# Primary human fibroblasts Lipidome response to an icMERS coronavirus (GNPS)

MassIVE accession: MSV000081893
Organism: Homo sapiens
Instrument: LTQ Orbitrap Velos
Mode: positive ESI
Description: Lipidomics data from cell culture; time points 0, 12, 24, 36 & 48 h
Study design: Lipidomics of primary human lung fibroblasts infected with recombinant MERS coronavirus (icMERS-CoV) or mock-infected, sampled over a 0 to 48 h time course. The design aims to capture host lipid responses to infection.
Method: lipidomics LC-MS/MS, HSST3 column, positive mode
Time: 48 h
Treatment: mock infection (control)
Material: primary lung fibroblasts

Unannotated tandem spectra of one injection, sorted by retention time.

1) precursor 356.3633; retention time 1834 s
mz	abundance
338.335	100
295.288	26
310.315	10
339.226	10
296.308	4

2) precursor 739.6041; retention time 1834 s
mz	abundance
381.183	100
184.073	73
455.220	59
641.511	58
739.601	58
629.475	56
242.211	30
381.297	26
556.464	26
437.250	24
188.960	24
703.494	23
120.057	23
549.265	22

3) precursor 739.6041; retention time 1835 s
mz	abundance
703.605	100
721.610	55
641.637	33
455.217	28
679.513	11
681.594	10
722.522	9
705.163	8
663.687	6
680.531	6
696.703	6
619.710	6
549.372	5
665.634	5

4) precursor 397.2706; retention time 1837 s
mz	abundance
379.318	100
354.393	92
378.394	79
368.408	51
341.239	42
369.395	38
109.073	35
123.021	31
323.299	30
165.137	27
151.105	26
194.145	25
355.418	24
125.117	22

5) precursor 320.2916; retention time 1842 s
mz	abundance
302.270	100
303.198	47
301.273	31
285.203	18
137.096	17
151.155	15
264.334	14
175.174	14
256.887	11
165.151	11
208.231	11
152.006	10
221.235	9
138.163	9

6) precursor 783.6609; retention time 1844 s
mz	abundance
724.640	100
765.628	86
725.641	31
747.392	28
766.540	28
184.073	27
600.593	26
723.551	20
751.643	13
707.633	12
717.582	11
599.756	11
727.307	10
749.543	9

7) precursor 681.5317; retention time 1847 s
mz	abundance
323.234	100
397.280	54
663.564	13
323.859	6
341.196	4
415.267	3

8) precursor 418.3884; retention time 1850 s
mz	abundance
131.044	100
113.049	26
400.401	18
401.288	12
95.094	7
127.023	4
97.134	4
383.311	4
191.176	3
125.151	3
163.204	3

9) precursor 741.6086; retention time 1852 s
mz	abundance
706.724	100
723.532	40
643.603	39
724.479	19
459.336	15
270.302	15
703.591	13
682.641	12
457.339	12
683.659	11
681.751	11
271.336	9
440.380	9
667.568	8

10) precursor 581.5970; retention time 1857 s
mz	abundance
298.343	100
525.255	40
563.446	22
284.298	18
526.246	10
564.500	7
521.490	3

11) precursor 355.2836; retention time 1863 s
mz	abundance
243.156	100
299.186	53
337.349	40
130.999	38
233.233	26
113.083	16
312.381	12
295.324	12
310.384	9
313.343	8
309.335	7
267.289	7
281.219	5
319.341	4

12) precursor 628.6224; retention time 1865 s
mz	abundance
610.565	100
611.550	96
270.296	38
415.351	20
341.400	18
568.539	16
516.560	14
593.538	14
570.612	12
530.597	11
592.500	10
565.699	10
572.672	9
358.276	9

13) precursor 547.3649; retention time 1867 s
mz	abundance
529.451	100
530.414	56
515.452	31
528.551	29
487.453	24
489.336	17
511.478	12
488.431	9
473.397	8
491.310	7
459.370	7
503.397	7
501.484	6
428.437	6

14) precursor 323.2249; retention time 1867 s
mz	abundance
323.225	100
109.101	2
123.117	2
95.085	2
97.101	1
137.132	1
305.283	1
151.148	1
111.117	1
113.060	1
182.190	1
168.175	1
127.075	1

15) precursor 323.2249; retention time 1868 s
mz	abundance
305.297	100
168.172	10
267.254	10
277.321	9
304.277	9
239.241	9
109.110	9
179.227	9
306.242	9
287.228	8
249.205	8
225.204	8
223.231	8
111.121	7

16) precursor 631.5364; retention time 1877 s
mz	abundance
519.522	100
476.495	21
364.342	7
502.510	4
518.825	4

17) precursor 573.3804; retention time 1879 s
mz	abundance
555.498	100
554.523	41
515.493	32
556.437	30
513.618	15
461.360	13
497.562	12
517.533	12
514.430	11
286.294	10
564.976	10
516.441	10
541.551	10
460.391	9

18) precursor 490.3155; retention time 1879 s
mz	abundance
378.190	100
377.187	39
322.128	27
434.253	26
321.124	16
433.249	6
490.314	4

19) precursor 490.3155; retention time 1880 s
mz	abundance
434.309	100
473.391	39
433.375	23
378.223	9
472.444	5
434.946	5
377.228	4

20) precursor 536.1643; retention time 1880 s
mz	abundance
299.061	100
281.051	62
149.045	55
415.036	42
344.976	23
359.028	16
167.055	15
221.084	11
223.063	9
341.017	9
239.095	7
326.965	5
225.042	4
104.107	3

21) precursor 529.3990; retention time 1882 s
mz	abundance
417.218	100
473.281	91
267.113	17
211.051	10
361.157	7
313.891	3
260.209	3

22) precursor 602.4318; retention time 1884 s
mz	abundance
270.315	100
459.266	44
403.202	32
515.327	17
133.085	15
232.138	8
272.322	8
95.085	7
516.807	7
577.276	7
117.023	6
147.012	6
298.109	6
117.049	6

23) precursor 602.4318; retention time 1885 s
mz	abundance
515.411	100
585.519	71
584.538	70
544.561	24
546.476	20
583.535	17
489.675	13
567.529	11
543.546	11
490.478	10
503.448	10
566.577	10
545.596	9
517.263	9

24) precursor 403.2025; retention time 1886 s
mz	abundance
347.151	100
385.343	19
384.381	16
366.363	9
329.116	6
286.313	6
291.136	4

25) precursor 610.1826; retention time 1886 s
mz	abundance
355.069	100
285.009	100
221.084	53
149.045	47
299.061	47
239.095	33
281.051	29
400.984	27
344.976	17
418.995	17
266.998	13
167.055	13
415.035	9
225.043	7

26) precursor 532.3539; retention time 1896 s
mz	abundance
476.349	100
515.499	75
514.665	54
513.959	24
475.482	24
497.427	21
472.405	19
473.440	14
420.343	11
474.457	10
419.268	10
523.619	9
471.571	7
406.370	7

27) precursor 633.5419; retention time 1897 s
mz	abundance
521.472	100
520.490	80
478.496	20
477.458	15
519.497	12
522.152	7
615.618	6
365.331	6
503.555	5
476.487	5
504.473	4

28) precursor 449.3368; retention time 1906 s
mz	abundance
431.420	100
391.407	22
389.277	20
413.360	16
432.470	9
393.341	7
403.380	6
430.503	6
375.338	6
407.334	4
417.470	4
433.267	4
123.018	4
376.349	4

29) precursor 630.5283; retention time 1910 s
mz	abundance
518.452	100
519.432	72
476.452	26
475.449	8
364.262	6
502.545	3

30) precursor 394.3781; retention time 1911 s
mz	abundance
376.382	100
377.344	43
336.362	29
281.210	13
358.403	13
151.178	9
359.375	7
150.058	6
334.359	6
149.065	6
282.294	5
123.158	5
138.069	5
155.080	4

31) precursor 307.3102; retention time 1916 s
mz	abundance
289.225	100
205.170	13
251.257	13
191.116	11
163.127	10
137.160	10
271.239	9
279.248	9
149.133	9
209.165	8
223.242	7
219.227	7
123.149	7
249.197	7

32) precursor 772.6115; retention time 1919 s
mz	abundance
133.086	100
184.073	83
177.111	19
97.101	14
117.091	13
131.070	5
111.116	5
227.200	4
340.316	3
255.231	3

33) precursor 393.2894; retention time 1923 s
mz	abundance
375.404	100
335.385	77
281.205	76
149.028	64
280.227	62
150.022	56
151.067	39
113.077	33
114.123	20
71.106	18
279.183	17
376.341	15
167.077	13
109.130	13

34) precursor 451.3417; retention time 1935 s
mz	abundance
433.402	100
392.313	17
391.395	9
415.470	9
393.411	7
434.389	5
419.444	5
169.164	4
151.170	4
377.445	4
395.425	4
329.312	3
349.303	3

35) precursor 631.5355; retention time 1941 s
mz	abundance
520.449	100
519.481	88
477.426	21
476.460	17
364.304	6
521.116	5
503.466	4
365.262	4

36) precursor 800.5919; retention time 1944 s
mz	abundance
782.640	100
615.582	47
764.608	35
783.606	30
713.553	29
681.577	29
742.595	21
741.004	19
688.508	17
741.678	13
673.459	13
715.587	13
531.531	13
610.569	13

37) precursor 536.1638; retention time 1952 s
mz	abundance
299.061	100
281.051	59
149.045	54
415.036	37
344.976	25
104.107	19
167.055	16
359.028	16
223.063	10
221.084	10
184.073	8
341.017	7
240.099	7
239.094	7

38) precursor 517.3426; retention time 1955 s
mz	abundance
387.208	100
443.270	78
461.281	71
405.218	36
517.343	31
331.145	17
474.303	10
499.333	6
473.299	5

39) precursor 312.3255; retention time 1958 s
mz	abundance
312.326	100
312.361	25
311.315	17
312.253	1
312.219	1
312.185	1
312.203	1
312.170	1
311.225	1

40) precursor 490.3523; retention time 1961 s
mz	abundance
473.402	100
273.092	20
472.507	20
455.343	17
329.182	12
434.307	7
151.190	5
324.360	4
471.484	3

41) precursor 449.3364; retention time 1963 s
mz	abundance
431.432	100
389.424	24
432.300	12
391.430	10
421.439	9
393.435	9
376.431	7
375.420	6
403.382	6
413.383	5
417.411	5
229.109	4
347.219	4
123.150	4

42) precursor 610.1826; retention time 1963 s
mz	abundance
355.069	100
285.009	28
221.084	25
299.061	21
149.045	16
239.094	16
281.050	14
400.984	11
415.036	10
418.994	7
344.976	5
167.055	4
266.998	3
225.042	3

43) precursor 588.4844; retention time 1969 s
mz	abundance
570.545	100
571.428	73
530.547	58
543.588	18
553.504	17
542.529	10
528.553	10
544.520	9
552.559	9
449.443	8
364.280	8
581.954	8
511.514	8
564.091	8

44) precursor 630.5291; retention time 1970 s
mz	abundance
518.436	100
476.447	11
475.460	8
519.191	4
363.302	3

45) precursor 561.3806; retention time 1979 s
mz	abundance
543.485	100
501.381	54
503.493	27
544.409	25
502.374	24
542.544	23
525.696	16
505.353	15
517.526	10
529.461	9
487.466	8
447.428	6
485.445	5
459.430	5

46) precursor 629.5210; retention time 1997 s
mz	abundance
518.490	100
476.490	26
475.460	19
615.620	7
363.309	6
519.132	6
501.498	4
558.560	3

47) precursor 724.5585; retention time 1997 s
mz	abundance
630.530	100
184.073	57
518.403	48
227.201	19
199.169	19
255.231	14
171.137	11
109.100	7
296.325	7
157.040	6
229.780	6
404.343	6
527.662	6
111.045	6

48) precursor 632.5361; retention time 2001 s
mz	abundance
519.512	100
520.455	79
477.486	23
518.552	20
476.481	18
478.492	9
521.137	4
364.353	4
475.519	3

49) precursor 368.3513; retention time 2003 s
mz	abundance
350.368	100
340.422	46
298.339	28
336.371	14
310.333	14
282.345	7
351.214	7
335.413	5
296.337	5

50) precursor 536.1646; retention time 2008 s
mz	abundance
299.061	100
281.051	60
149.045	52
415.036	44
344.976	20
359.028	15
167.055	14
221.084	11
223.063	10
341.017	8
239.094	7
326.965	5
104.107	4
225.042	3

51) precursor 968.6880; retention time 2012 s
mz	abundance
227.200	100
283.263	21
171.138	21
255.231	5
199.169	5

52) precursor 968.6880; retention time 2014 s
mz	abundance
227.161	100
283.210	42
951.661	23
255.219	7
899.750	5
227.986	4
950.303	4

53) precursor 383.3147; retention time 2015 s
mz	abundance
267.259	100
365.371	62
95.089	24
97.091	23
354.429	22
364.381	22
249.312	20
109.116	18
355.438	18
111.069	18
323.244	15
137.107	15
123.085	15
83.111	8

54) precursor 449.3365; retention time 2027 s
mz	abundance
431.452	100
389.466	20
413.477	11
393.207	9
391.365	7
403.473	6
123.096	6
375.377	6
432.400	6
430.480	5
151.192	5
417.438	4
419.502	4
165.196	4

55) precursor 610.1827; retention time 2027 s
mz	abundance
355.069	100
285.009	27
221.084	25
299.061	21
239.094	17
149.045	16
281.050	12
400.984	12
415.035	9
418.994	7
344.976	5
167.055	4
266.998	4

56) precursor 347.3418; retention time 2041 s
mz	abundance
329.324	100
149.089	63
175.163	51
135.050	48
203.136	40
123.103	20
245.259	15
217.175	15
179.199	14
189.073	13
165.154	12
151.158	11
219.229	10
111.103	8

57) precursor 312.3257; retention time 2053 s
mz	abundance
294.274	100
276.342	23
240.278	11
295.269	10
213.242	9
253.248	8
284.331	7
166.121	5
198.254	5
254.716	5
261.294	5
180.119	4
123.115	4
277.189	4

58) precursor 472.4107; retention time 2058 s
mz	abundance
455.358	100
454.343	66
248.063	23
417.333	21
346.276	18
437.411	16
345.355	14
230.230	13
416.354	13
440.404	12
412.368	11
436.519	10
414.412	10
204.062	9

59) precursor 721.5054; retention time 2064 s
mz	abundance
703.658	100
571.474	67
606.769	59
663.667	38
704.572	29
623.770	27
702.757	26
184.148	22
689.628	21
661.645	18
685.662	15
468.562	11
589.614	11
662.753	11

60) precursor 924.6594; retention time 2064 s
mz	abundance
227.200	100
171.138	16
283.263	16

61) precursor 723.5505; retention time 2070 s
mz	abundance
691.474	100
184.073	65
625.516	20
133.086	19
603.536	15
629.521	11
185.078	10
505.348	9
435.230	6
134.088	6
586.103	5
520.003	5
363.191	5
481.375	5

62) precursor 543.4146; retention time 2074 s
mz	abundance
431.406	100
487.380	90
500.497	67
525.570	55
526.628	17
475.381	14
483.494	11
341.349	10
389.407	9
485.483	8
507.559	7
469.442	7
508.491	6
524.562	6

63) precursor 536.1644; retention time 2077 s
mz	abundance
299.061	100
281.050	61
149.045	52
415.036	44
344.976	19
359.027	16
167.055	15
221.084	10
223.063	10
341.017	9
239.094	6
326.965	5
225.042	4

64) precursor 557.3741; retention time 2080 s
mz	abundance
501.312	100
445.249	88
557.375	34
295.145	18
389.187	8

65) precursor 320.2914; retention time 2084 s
mz	abundance
303.235	100
302.349	94
285.223	66
236.247	28
180.199	27
264.283	24
137.092	23
185.101	23
263.296	22
250.279	21
165.199	21
278.280	19
287.249	18
262.223	18

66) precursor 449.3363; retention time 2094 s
mz	abundance
431.413	100
419.441	13
413.457	10
389.410	10
432.346	10
123.072	9
165.109	5
375.280	5
417.436	4
403.466	4
405.421	3
433.156	3
393.348	3
137.066	3

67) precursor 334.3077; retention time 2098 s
mz	abundance
316.274	100
317.153	67
101.064	27
109.067	23
292.257	20
97.096	18
171.189	18
257.151	13
113.094	13
299.263	13
204.224	12
274.276	12
225.102	10
99.027	9

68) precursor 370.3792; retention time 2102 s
mz	abundance
355.090	100
353.393	35
259.160	22
315.348	7
128.992	6
335.379	5
241.232	5
147.069	4
336.382	3

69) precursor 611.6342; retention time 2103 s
mz	abundance
356.091	100
355.107	96
357.082	48
593.523	11
594.351	9
281.036	8
578.215	8
221.012	7
313.330	7
372.129	7
312.322	5
282.027	5
371.117	4
579.227	4

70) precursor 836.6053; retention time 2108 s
mz	abundance
227.137	100
819.649	18
651.663	12
487.326	4
818.830	4

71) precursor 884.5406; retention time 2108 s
mz	abundance
227.200	100
171.138	45
283.262	45
199.169	11
255.231	10
797.501	7
184.073	6

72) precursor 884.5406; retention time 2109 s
mz	abundance
227.152	100
866.613	44
797.519	35
867.741	22
799.556	19
624.682	18
825.675	14
848.737	13
255.302	10
199.143	10
600.450	9
699.648	8
810.674	8
616.872	8

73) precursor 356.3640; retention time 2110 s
mz	abundance
338.383	100
300.336	39
339.292	23
268.096	8
328.388	8
104.064	7
298.313	5
296.293	4
297.264	3
268.984	3

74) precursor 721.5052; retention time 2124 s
mz	abundance
184.073	100
369.351	19
309.278	16
213.148	12
160.042	10
309.126	7
185.077	7
161.132	7
551.323	6
310.282	6
437.201	5
95.086	5
147.117	5
199.133	4

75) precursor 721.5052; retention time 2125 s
mz	abundance
353.137	100
703.707	97
606.778	55
661.511	54
309.293	51
663.699	32
704.601	30
528.509	28
184.071	27
369.410	24
702.728	24
662.573	18
623.659	17
639.747	15

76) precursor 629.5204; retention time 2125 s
mz	abundance
629.520	100
517.396	37
431.336	20
543.460	8
475.398	8
461.333	3
487.398	3
614.497	2
363.273	2
556.469	1

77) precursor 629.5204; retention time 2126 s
mz	abundance
517.474	100
431.389	21
543.551	15
487.534	7
475.458	5
461.403	5
612.602	4
611.610	4
364.352	3
518.420	3

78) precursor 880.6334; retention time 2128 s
mz	abundance
227.200	100
283.263	13
171.138	13

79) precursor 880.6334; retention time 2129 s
mz	abundance
227.235	100
283.274	16
863.728	11
255.199	4
793.652	3
862.845	3

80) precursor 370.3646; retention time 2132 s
mz	abundance
352.411	100
314.378	25
353.322	7
324.371	7
334.347	7
325.384	5
335.368	4

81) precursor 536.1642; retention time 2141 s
mz	abundance
299.061	100
281.050	62
149.045	53
415.035	39
344.976	25
359.028	16
167.055	15
221.084	10
223.063	10
341.017	8
239.094	6
326.965	6
225.042	5
147.065	3

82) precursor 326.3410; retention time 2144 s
mz	abundance
308.282	100
270.276	51
298.313	46
309.261	35
183.154	12
290.343	12
294.333	11
253.295	9
251.161	9
268.289	8
256.231	7
281.239	5
257.299	5
242.306	5

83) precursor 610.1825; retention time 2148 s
mz	abundance
355.069	100
285.009	27
221.084	24
299.061	21
149.045	15
239.094	14
281.051	12
400.984	11
415.036	10
418.995	7
344.976	5
167.055	4
266.998	3

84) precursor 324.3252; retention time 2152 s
mz	abundance
306.309	100
307.342	71
97.128	41
254.242	39
240.217	31
268.242	22
212.241	21
293.165	21
198.177	20
282.350	20
264.069	19
279.292	17
181.120	17
275.297	16

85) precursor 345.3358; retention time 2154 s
mz	abundance
327.288	100
93.014	88
328.208	15
74.990	15
253.302	11
289.270	7
271.224	7
219.089	5
169.120	4
285.163	4
283.289	4
287.279	4
309.360	4
191.227	3

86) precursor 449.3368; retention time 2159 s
mz	abundance
431.493	100
419.487	32
389.401	9
413.445	8
391.470	7
337.340	5
123.064	5
417.502	5
393.336	4
361.370	4
432.491	4
430.414	4
362.405	4
371.388	4

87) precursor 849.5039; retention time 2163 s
mz	abundance
385.241	100
831.698	53
311.261	26
775.665	23
695.650	16
465.282	14
293.216	14
832.623	11
387.339	11
762.674	11
789.709	9
757.605	8
621.580	8
385.943	8

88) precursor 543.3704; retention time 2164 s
mz	abundance
525.451	100
487.419	32
526.433	26
524.550	23
485.476	19
483.364	15
508.387	13
497.382	9
431.373	8
342.406	7
500.387	7
484.490	7
469.445	7
507.422	6

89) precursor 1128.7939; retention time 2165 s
mz	abundance
255.227	100
1111.922	21
227.152	14
387.433	5
1110.796	3
271.296	3

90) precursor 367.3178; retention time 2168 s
mz	abundance
349.377	100
331.361	36
311.250	15
191.232	13
123.057	12
149.112	8
137.098	8
163.126	8
339.396	8
109.080	7
205.217	7
111.113	7
97.108	6
177.169	6

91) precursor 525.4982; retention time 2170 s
mz	abundance
507.518	100
508.730	85
525.502	66
469.275	36
465.454	29
467.423	18
393.424	12
470.313	11
255.200	11
489.517	11
506.791	11
451.399	9
351.262	7
184.004	7
